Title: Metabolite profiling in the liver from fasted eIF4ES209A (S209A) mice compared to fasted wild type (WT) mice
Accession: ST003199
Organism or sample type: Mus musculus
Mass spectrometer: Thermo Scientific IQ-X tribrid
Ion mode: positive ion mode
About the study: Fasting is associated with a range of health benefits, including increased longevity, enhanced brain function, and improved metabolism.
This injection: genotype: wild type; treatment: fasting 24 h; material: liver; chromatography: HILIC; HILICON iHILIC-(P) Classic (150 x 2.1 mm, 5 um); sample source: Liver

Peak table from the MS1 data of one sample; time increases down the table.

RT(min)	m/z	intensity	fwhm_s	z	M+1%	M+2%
6.08	481.193	5.3e4	6	-	-	-
6.08	204.098	5.3e4	8	-	-	-
6.08	153.066	5.0e4	16	-	-	-
6.08	127.073	5.0e4	37	-	-	-
6.08	300.780	4.8e4	12	-	-	-
6.08	195.123	4.1e4	14	-	-	-
6.11	334.205	1.2e5	8	-	-	-
6.11	498.281	1.1e5	9	1	40	-
6.11	160.103	1.0e5	6	-	-	-
6.11	489.230	9.4e4	8	-	-	-
6.11	176.092	8.8e4	8	-	-	-
6.11	221.017	6.1e4	9	-	-	-
6.11	330.204	6.1e4	16	-	-	-
6.11	109.076	5.4e4	33	-	-	-
6.11	278.065	5.2e4	9	-	-	-
6.11	213.114	3.8e4	19	-	-	-
6.11	179.064	3.5e4	34	-	-	-
6.11	295.166	3.3e4	20	-	-	-
6.11	160.107	3.3e4	12	-	-	-
6.11	133.079	2.7e4	70	-	-	-
6.13	219.019	1.1e5	9	-	-	-
6.13	248.113	6.4e4	14	-	-	-
6.13	385.172	3.3e4	6	-	-	-
6.13	116.085	2.8e4	9	-	-	-
6.16	260.197	6.7e4	12	-	-	-
6.16	296.080	5.0e4	6	-	-	-
6.16	284.125	3.4e4	9	-	-	-
6.16	235.913	3.4e4	28	-	-	-
6.19	306.081	2.3e5	8	-	-	-
6.19	348.202	2.0e5	9	-	-	-
6.19	322.055	9.9e4	9	-	-	-
6.19	292.176	6.6e4	8	-	-	-
6.19	142.086	6.1e4	17	-	-	-
6.19	381.181	5.9e4	8	-	-	-
6.19	589.172	4.8e4	6	-	-	-
6.19	404.149	2.6e4	8	-	-	-
6.21	203.139	1.9e5	8	-	-	-
6.21	130.123	8.6e4	19	-	-	-
6.21	517.169	5.0e4	8	-	-	-
6.21	242.125	3.7e4	8	-	-	-
